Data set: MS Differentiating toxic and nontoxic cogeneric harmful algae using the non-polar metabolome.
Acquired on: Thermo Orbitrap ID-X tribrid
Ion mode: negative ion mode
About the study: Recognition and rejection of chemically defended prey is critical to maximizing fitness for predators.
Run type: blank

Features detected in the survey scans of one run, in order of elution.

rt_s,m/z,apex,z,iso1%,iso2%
244,1108.177,4.8e4,1,110,74
244,319.002,4.6e4,-,-,-
244,158.082,4.5e4,-,-,-
244,779.051,4.2e4,-,-,-
244,420.992,4.1e4,-,-,-
244,401.042,4.1e4,-,-,-
244,549.527,9.6e4,1,37,-
244,351.008,7.4e4,-,-,-
244,368.999,6.6e4,-,-,-
245,1221.784,9.3e4,1,70,-
245,439.002,4.1e4,-,-,-
246,861.502,6.2e4,-,-,-
246,344.997,4.3e4,-,-,-
247,356.997,4.1e4,-,-,-
247,495.454,7.8e4,-,-,-
248,609.430,7.1e4,1,42,-
248,351.008,6.0e4,-,-,-
248,729.018,4.4e4,-,-,-
249,170.833,4.6e4,-,-,-
249,336.993,4.3e4,-,-,-
249,822.538,5.4e4,-,-,-
249,717.146,4.2e4,-,-,-
250,485.415,1.1e5,-,-,-
250,599.392,6.4e4,-,-,-
250,627.028,4.0e4,-,-,-
250,356.998,5.4e4,-,-,-
250,368.999,4.8e4,-,-,-
250,703.130,4.8e4,-,-,-
252,705.127,4.1e4,-,-,-
253,537.426,1.0e5,1,37,-
253,339.008,4.6e4,-,-,-
253,401.005,4.4e4,-,-,-
253,295.001,4.2e4,-,-,-
253,262.995,4.1e4,-,-,-
254,609.430,5.4e4,-,-,-
259,670.509,9.0e4,1,55,-
259,368.999,5.6e4,-,-,-
262,1085.257,6.5e4,1,98,86
262,218.989,6.4e4,-,-,-
262,597.430,5.2e4,-,-,-
